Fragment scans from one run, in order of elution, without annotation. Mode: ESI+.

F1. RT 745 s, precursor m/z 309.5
mz 67.1 intens 25.2; mz 71.2 intens 31.5; mz 81.2 intens 31.2; mz 93.2 intens 22.4
mz 95.2 intens 27.2; mz 107.2 intens 24.4; mz 109.2 intens 18.9; mz 121.2 intens 22.2
mz 133.2 intens 19.5; mz 135.3 intens 19.4; mz 179.3 intens 23.2; mz 250.5 intens 30.7
mz 277.5 intens 67.9; mz 277.5 intens 100.0; mz 309.5 intens 26.9; mz 309.5 intens 36.4

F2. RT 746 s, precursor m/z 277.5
mz 67.1 intens 16.6; mz 69.1 intens 15.2; mz 81.2 intens 26.3; mz 93.2 intens 32.1
mz 95.2 intens 21.6; mz 107.2 intens 25.8; mz 109.2 intens 16.5; mz 121.2 intens 20.9
mz 133.2 intens 19.3; mz 135.3 intens 21.0; mz 149.3 intens 16.3; mz 151.3 intens 15.1
mz 173.5 intens 17.3; mz 259.5 intens 14.4; mz 277.5 intens 34.7; mz 277.5 intens 100.0

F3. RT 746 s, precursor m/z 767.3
mz 87.1 intens 11.6; mz 89.1 intens 52.3; mz 121.2 intens 8.9; mz 131.2 intens 10.5
mz 133.2 intens 70.4; mz 135.2 intens 7.2; mz 146.8 intens 3.8; mz 146.8 intens 4.3
mz 147.2 intens 12.4; mz 149.2 intens 9.3; mz 165.3 intens 9.1; mz 172.1 intens 3.3
mz 173.5 intens 7.5; mz 175.3 intens 9.8; mz 177.3 intens 26.2; mz 191.3 intens 7.0
mz 247.5 intens 38.6; mz 291.5 intens 56.4; mz 292.5 intens 11.8; mz 460.5 intens 3.7
mz 624.0 intens 5.8; mz 652.6 intens 4.0; mz 663.8 intens 4.5; mz 732.1 intens 4.5
mz 750.2 intens 51.1; mz 751.3 intens 19.3; mz 767.2 intens 4.4; mz 767.3 intens 100.0

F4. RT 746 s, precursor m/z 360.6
mz 81.2 intens 4.9; mz 95.2 intens 6.1; mz 113.2 intens 5.0; mz 121.2 intens 4.3
mz 125.2 intens 4.7; mz 209.4 intens 22.6; mz 233.4 intens 4.8; mz 251.4 intens 14.6
mz 261.4 intens 12.5; mz 279.5 intens 59.8; mz 280.5 intens 9.9; mz 283.5 intens 5.9
mz 297.5 intens 100.0; mz 298.5 intens 15.8; mz 311.5 intens 28.4; mz 312.5 intens 6.0
mz 360.7 intens 4.9

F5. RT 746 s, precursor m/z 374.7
mz 69.1 intens 100.0; mz 81.2 intens 79.7; mz 83.2 intens 71.6; mz 95.2 intens 85.0
mz 97.2 intens 51.0; mz 109.2 intens 53.0; mz 119.2 intens 50.4; mz 121.2 intens 45.0
mz 133.2 intens 47.9; mz 135.3 intens 46.9; mz 137.2 intens 48.9; mz 147.3 intens 48.0
mz 231.4 intens 87.1; mz 249.5 intens 85.9; mz 293.5 intens 56.0; mz 313.6 intens 89.1

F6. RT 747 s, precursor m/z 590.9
mz 89.1 intens 2.4; mz 107.2 intens 2.7; mz 109.2 intens 2.8; mz 121.2 intens 1.9
mz 125.2 intens 2.6; mz 133.2 intens 2.7; mz 135.3 intens 1.8; mz 136.2 intens 6.3
mz 163.3 intens 2.2; mz 173.5 intens 4.3; mz 188.2 intens 15.1; mz 206.3 intens 3.4
mz 220.3 intens 9.8; mz 248.3 intens 8.9; mz 279.5 intens 2.1; mz 280.4 intens 66.7
mz 281.4 intens 6.5; mz 498.8 intens 5.6; mz 499.8 intens 2.0; mz 541.8 intens 2.1
mz 558.9 intens 6.7; mz 559.9 intens 3.8; mz 574.0 intens 2.2; mz 590.9 intens 100.0
mz 591.0 intens 1.5

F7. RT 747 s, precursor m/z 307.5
mz 67.1 intens 19.2; mz 81.2 intens 38.9; mz 93.2 intens 19.9; mz 95.1 intens 19.8
mz 95.2 intens 33.0; mz 107.2 intens 20.6; mz 109.2 intens 23.3; mz 121.2 intens 26.4
mz 163.3 intens 22.4; mz 165.3 intens 30.9; mz 247.5 intens 26.1; mz 248.4 intens 26.6
mz 275.5 intens 100.0; mz 289.5 intens 19.3; mz 307.5 intens 74.1; mz 307.6 intens 31.3

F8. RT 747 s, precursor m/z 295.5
mz 57.1 intens 30.0; mz 67.1 intens 26.2; mz 69.1 intens 23.5; mz 81.2 intens 43.2
mz 85.2 intens 31.3; mz 93.2 intens 25.3; mz 95.2 intens 48.5; mz 107.2 intens 28.7
mz 109.2 intens 38.1; mz 121.2 intens 29.7; mz 209.4 intens 51.0; mz 237.4 intens 32.1
mz 247.4 intens 46.7; mz 265.4 intens 53.3; mz 279.5 intens 100.0; mz 279.5 intens 36.2

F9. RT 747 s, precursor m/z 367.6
mz 69.1 intens 76.7; mz 81.2 intens 72.5; mz 83.2 intens 56.1; mz 95.2 intens 93.5
mz 97.2 intens 49.0; mz 109.2 intens 72.2; mz 119.2 intens 45.3; mz 121.2 intens 46.3
mz 133.2 intens 59.1; mz 135.3 intens 46.7; mz 217.4 intens 100.0; mz 235.4 intens 81.6
mz 299.5 intens 48.0; mz 335.5 intens 50.9; mz 367.6 intens 88.7; mz 367.6 intens 52.8

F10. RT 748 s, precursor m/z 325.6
mz 67.1 intens 26.9; mz 69.1 intens 40.1; mz 81.1 intens 32.2; mz 81.2 intens 50.0
mz 93.2 intens 30.1; mz 95.2 intens 41.4; mz 107.2 intens 44.0; mz 109.2 intens 35.2
mz 121.2 intens 23.8; mz 125.2 intens 100.0; mz 133.2 intens 31.5; mz 179.3 intens 38.6
mz 265.5 intens 35.4; mz 275.5 intens 71.9; mz 293.5 intens 65.7; mz 307.5 intens 25.3
mz 307.6 intens 27.1

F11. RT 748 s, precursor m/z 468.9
mz 69.1 intens 4.6; mz 71.2 intens 4.3; mz 81.2 intens 5.1; mz 89.1 intens 58.9
mz 93.2 intens 3.4; mz 95.2 intens 6.5; mz 107.2 intens 4.0; mz 109.2 intens 6.2
mz 119.2 intens 3.8; mz 121.2 intens 5.3; mz 133.2 intens 46.9; mz 177.3 intens 14.1
mz 239.4 intens 6.9; mz 283.5 intens 100.0; mz 284.5 intens 14.8; mz 387.6 intens 3.4
mz 401.7 intens 2.3; mz 419.7 intens 3.0; mz 419.7 intens 2.9; mz 420.7 intens 2.4
mz 433.7 intens 2.0; mz 451.8 intens 9.5; mz 452.8 intens 2.3; mz 468.7 intens 3.2
mz 468.7 intens 2.9; mz 468.8 intens 26.0; mz 468.9 intens 3.5

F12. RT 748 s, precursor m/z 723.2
mz 85.2 intens 16.8; mz 87.1 intens 26.3; mz 89.1 intens 100.0; mz 121.2 intens 15.3
mz 131.2 intens 11.5; mz 133.2 intens 89.5; mz 147.2 intens 11.7; mz 149.2 intens 10.2
mz 165.3 intens 10.6; mz 173.5 intens 23.7; mz 175.3 intens 12.5; mz 177.3 intens 29.7
mz 247.5 intens 42.7; mz 290.0 intens 3.5; mz 291.5 intens 59.6; mz 292.5 intens 16.6
mz 335.6 intens 11.7; mz 579.9 intens 7.2; mz 706.1 intens 4.0; mz 706.2 intens 47.9
mz 707.2 intens 40.2; mz 723.2 intens 4.6; mz 723.2 intens 97.1

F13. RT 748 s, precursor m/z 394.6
mz 81.2 intens 38.9; mz 89.1 intens 50.4; mz 95.2 intens 36.3; mz 107.2 intens 37.5
mz 109.2 intens 36.2; mz 121.2 intens 44.9; mz 195.3 intens 100.0; mz 231.4 intens 46.4
mz 249.4 intens 49.9; mz 259.4 intens 61.5; mz 277.5 intens 69.1; mz 291.5 intens 33.4
mz 309.5 intens 61.1; mz 313.5 intens 52.9; mz 331.5 intens 50.5; mz 363.6 intens 45.1
mz 394.7 intens 35.7

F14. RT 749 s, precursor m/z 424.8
mz 69.1 intens 3.9; mz 71.2 intens 3.9; mz 85.2 intens 2.1; mz 89.1 intens 45.8
mz 95.2 intens 3.0; mz 109.2 intens 2.4; mz 130.2 intens 4.2; mz 133.2 intens 39.2
mz 151.2 intens 3.9; mz 173.5 intens 3.5; mz 177.3 intens 6.8; mz 195.3 intens 5.3
mz 239.4 intens 100.0; mz 240.4 intens 8.2; mz 283.5 intens 2.3; mz 407.7 intens 7.1
mz 407.7 intens 5.2

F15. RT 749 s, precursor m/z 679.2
mz 85.2 intens 17.4; mz 87.1 intens 23.5; mz 89.1 intens 100.0; mz 121.2 intens 17.3
mz 131.2 intens 11.0; mz 133.2 intens 98.6; mz 147.2 intens 13.4; mz 149.2 intens 10.4
mz 165.3 intens 18.6; mz 173.5 intens 24.8; mz 177.3 intens 27.3; mz 221.4 intens 8.8
mz 247.5 intens 38.2; mz 291.5 intens 53.4; mz 292.5 intens 12.0; mz 335.6 intens 14.7
mz 535.8 intens 7.6; mz 536.8 intens 3.5; mz 630.0 intens 3.3; mz 644.0 intens 3.3
mz 662.1 intens 58.8; mz 663.1 intens 36.7; mz 679.1 intens 10.3; mz 679.2 intens 97.1

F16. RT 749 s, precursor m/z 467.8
mz 71.2 intens 3.0; mz 81.2 intens 3.7; mz 89.1 intens 41.3; mz 95.2 intens 3.8
mz 97.2 intens 3.3; mz 107.2 intens 3.2; mz 109.2 intens 3.9; mz 121.2 intens 3.2
mz 123.2 intens 3.1; mz 133.2 intens 31.9; mz 177.3 intens 9.1; mz 179.3 intens 3.5
mz 239.4 intens 3.9; mz 241.3 intens 3.1; mz 283.5 intens 68.8; mz 313.6 intens 3.9
mz 419.7 intens 4.6; mz 419.7 intens 2.2; mz 433.7 intens 1.7; mz 433.7 intens 2.3
mz 436.7 intens 2.3; mz 449.7 intens 3.8; mz 451.8 intens 6.1; mz 467.7 intens 2.7
mz 467.8 intens 100.0

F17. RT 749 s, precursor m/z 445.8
mz 81.2 intens 3.6; mz 95.2 intens 4.2; mz 97.2 intens 3.2; mz 102.2 intens 11.9
mz 109.2 intens 5.2; mz 120.2 intens 100.0; mz 121.2 intens 3.3; mz 130.2 intens 7.6
mz 159.2 intens 77.8; mz 160.2 intens 4.4; mz 177.3 intens 4.0; mz 201.3 intens 3.5
mz 280.5 intens 5.5; mz 298.6 intens 8.1; mz 326.6 intens 18.0; mz 365.6 intens 5.3
mz 397.7 intens 3.2; mz 409.7 intens 12.4; mz 410.7 intens 2.6; mz 427.7 intens 58.8
mz 428.7 intens 12.7; mz 445.7 intens 9.3; mz 445.7 intens 5.0

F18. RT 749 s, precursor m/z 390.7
mz 67.1 intens 64.0; mz 81.2 intens 86.7; mz 83.2 intens 54.7; mz 95.2 intens 90.2
mz 109.2 intens 83.3; mz 123.2 intens 44.9; mz 149.2 intens 78.7; mz 155.3 intens 93.6
mz 173.3 intens 79.1; mz 187.3 intens 100.0; mz 203.3 intens 43.2; mz 249.4 intens 84.8
mz 277.5 intens 45.2; mz 281.5 intens 61.7; mz 294.5 intens 67.5; mz 349.6 intens 75.6
mz 359.6 intens 74.0; mz 390.7 intens 60.1; mz 390.7 intens 20.8

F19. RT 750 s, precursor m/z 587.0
mz 85.2 intens 21.2; mz 89.1 intens 100.0; mz 95.2 intens 21.9; mz 107.2 intens 20.4
mz 109.2 intens 19.0; mz 119.2 intens 16.9; mz 121.2 intens 16.2; mz 125.2 intens 12.9
mz 133.2 intens 67.3; mz 137.2 intens 14.1; mz 149.2 intens 12.2; mz 165.3 intens 13.4
mz 177.3 intens 27.9; mz 219.4 intens 13.9; mz 243.5 intens 16.2; mz 371.6 intens 15.5
mz 415.7 intens 16.2; mz 549.9 intens 8.0; mz 569.9 intens 8.0; mz 570.0 intens 44.3
mz 571.0 intens 20.6; mz 586.9 intens 33.0; mz 586.9 intens 18.3; mz 587.0 intens 43.9

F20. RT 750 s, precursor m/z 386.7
mz 67.1 intens 59.7; mz 69.1 intens 25.4; mz 81.2 intens 96.0; mz 83.2 intens 47.9
mz 95.2 intens 100.0; mz 109.2 intens 59.9; mz 121.2 intens 26.0; mz 123.2 intens 38.9
mz 137.3 intens 24.6; mz 173.3 intens 27.4; mz 187.3 intens 24.3; mz 261.5 intens 24.4
mz 293.5 intens 87.2; mz 325.6 intens 32.3; mz 349.6 intens 24.1; mz 359.6 intens 28.0

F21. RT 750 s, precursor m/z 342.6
mz 69.1 intens 9.8; mz 81.1 intens 23.5; mz 81.2 intens 16.1; mz 95.2 intens 15.7
mz 107.2 intens 10.7; mz 109.2 intens 12.6; mz 121.2 intens 10.2; mz 125.2 intens 100.0
mz 133.2 intens 9.6; mz 139.2 intens 68.7; mz 179.3 intens 31.9; mz 211.3 intens 30.8
mz 247.5 intens 12.0; mz 275.5 intens 23.5; mz 279.5 intens 20.6; mz 293.5 intens 35.0
mz 297.5 intens 12.4; mz 342.7 intens 3.9; mz 342.7 intens 11.6

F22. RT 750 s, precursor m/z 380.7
mz 71.2 intens 5.1; mz 85.2 intens 3.0; mz 89.1 intens 44.7; mz 95.2 intens 3.3
mz 107.2 intens 4.1; mz 109.2 intens 2.4; mz 133.2 intens 29.0; mz 151.2 intens 5.2
mz 177.3 intens 5.6; mz 195.3 intens 100.0; mz 196.3 intens 8.1; mz 317.5 intens 3.6
mz 331.6 intens 2.7; mz 348.6 intens 2.5; mz 349.6 intens 2.3; mz 363.7 intens 4.2
mz 380.6 intens 35.4

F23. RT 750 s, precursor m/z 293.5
mz 67.1 intens 41.7; mz 69.1 intens 34.8; mz 79.1 intens 43.7; mz 81.2 intens 54.3
mz 85.1 intens 8.1; mz 93.2 intens 31.2; mz 95.2 intens 52.3; mz 107.2 intens 31.3
mz 109.2 intens 35.8; mz 111.2 intens 98.2; mz 121.2 intens 32.7; mz 135.3 intens 26.0
mz 229.4 intens 32.8; mz 247.5 intens 85.8; mz 261.4 intens 21.7; mz 275.5 intens 59.3
mz 293.5 intens 100.0

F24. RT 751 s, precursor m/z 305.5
mz 59.1 intens 15.7; mz 71.2 intens 35.4; mz 81.2 intens 24.7; mz 89.1 intens 59.6
mz 91.1 intens 15.2; mz 97.2 intens 14.9; mz 107.2 intens 15.3; mz 119.2 intens 20.3
mz 125.2 intens 14.5; mz 131.2 intens 16.3; mz 145.2 intens 21.4; mz 147.2 intens 14.9
mz 151.2 intens 37.5; mz 273.5 intens 48.9; mz 305.5 intens 34.4; mz 305.6 intens 100.0

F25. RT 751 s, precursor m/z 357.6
mz 67.1 intens 21.7; mz 81.2 intens 38.1; mz 95.2 intens 41.4; mz 109.2 intens 29.6
mz 121.2 intens 14.6; mz 123.2 intens 17.9; mz 135.3 intens 17.8; mz 229.4 intens 19.0
mz 247.5 intens 23.0; mz 265.5 intens 13.1; mz 275.5 intens 22.1; mz 277.5 intens 14.1
mz 279.5 intens 100.0; mz 280.5 intens 20.2; mz 293.5 intens 31.0; mz 295.5 intens 18.6

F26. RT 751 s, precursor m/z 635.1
mz 85.2 intens 21.5; mz 87.1 intens 21.0; mz 89.1 intens 95.1; mz 121.2 intens 22.7
mz 130.2 intens 8.8; mz 131.2 intens 10.1; mz 133.2 intens 90.9; mz 147.2 intens 12.4
mz 165.3 intens 17.8; mz 173.5 intens 9.9; mz 177.3 intens 29.4; mz 191.3 intens 7.4
mz 247.5 intens 39.8; mz 291.5 intens 66.6; mz 292.5 intens 14.3; mz 335.6 intens 15.0
mz 491.8 intens 11.5; mz 492.8 intens 3.8; mz 618.0 intens 97.5; mz 619.0 intens 37.1
mz 635.0 intens 5.6; mz 635.0 intens 7.6; mz 635.1 intens 100.0

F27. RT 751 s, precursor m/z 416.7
mz 81.2 intens 12.7; mz 95.2 intens 12.9; mz 109.2 intens 10.4; mz 123.2 intens 12.2
mz 137.2 intens 52.0; mz 138.2 intens 12.4; mz 275.5 intens 27.3; mz 289.5 intens 18.1
mz 307.5 intens 27.3; mz 317.5 intens 100.0; mz 318.5 intens 14.4; mz 321.6 intens 10.2
mz 335.6 intens 17.7; mz 349.6 intens 64.1; mz 350.6 intens 12.3; mz 367.6 intens 25.6
mz 381.6 intens 11.5; mz 416.7 intens 8.1; mz 416.7 intens 5.3; mz 416.7 intens 28.3

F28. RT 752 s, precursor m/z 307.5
mz 69.1 intens 23.3; mz 81.2 intens 39.6; mz 83.2 intens 23.9; mz 93.2 intens 24.9
mz 95.2 intens 36.6; mz 107.2 intens 23.2; mz 109.2 intens 26.4; mz 115.2 intens 11.2
mz 121.2 intens 25.5; mz 123.2 intens 9.6; mz 137.2 intens 100.0; mz 151.3 intens 29.0
mz 179.3 intens 47.5; mz 249.4 intens 42.6; mz 250.5 intens 21.9; mz 277.5 intens 95.0
mz 277.5 intens 97.3; mz 295.5 intens 30.3

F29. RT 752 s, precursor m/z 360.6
mz 81.2 intens 14.3; mz 95.2 intens 20.5; mz 109.2 intens 15.6; mz 121.2 intens 15.4
mz 125.2 intens 15.0; mz 155.3 intens 19.7; mz 173.5 intens 16.4; mz 223.4 intens 24.1
mz 233.4 intens 16.2; mz 251.4 intens 70.6; mz 261.4 intens 30.4; mz 279.5 intens 73.4
mz 283.5 intens 13.5; mz 297.5 intens 100.0; mz 298.5 intens 17.3; mz 311.5 intens 61.7

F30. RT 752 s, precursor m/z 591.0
mz 85.2 intens 20.0; mz 87.1 intens 12.2; mz 89.1 intens 98.9; mz 121.2 intens 31.5
mz 133.2 intens 93.4; mz 147.2 intens 15.1; mz 165.3 intens 27.2; mz 173.5 intens 19.5
mz 177.3 intens 25.5; mz 188.2 intens 15.5; mz 209.3 intens 12.9; mz 247.5 intens 38.9
mz 248.3 intens 11.9; mz 280.4 intens 63.3; mz 291.5 intens 68.4; mz 292.5 intens 13.6
mz 335.6 intens 12.2; mz 447.7 intens 26.3; mz 448.7 intens 9.9; mz 498.8 intens 6.9
mz 558.9 intens 5.0; mz 559.8 intens 4.4; mz 574.0 intens 85.8; mz 575.0 intens 49.1
mz 590.9 intens 100.0; mz 591.0 intens 66.9

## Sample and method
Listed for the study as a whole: Synechococcus, environmental samples
Instrument: Orbitrap ID-X
Preparation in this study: Solid-phase extraction (PPL) of marine DOM and algal extracts; LC-MS/MS on Orbitrap ID-X, positive mode, data-dependent MS2.
Extract: PPL solid-phase extraction
Method: Orbitrap ID-X, positive mode, MS2
Study: DOM Interlab-LCMS 2021 - lab13
MassIVE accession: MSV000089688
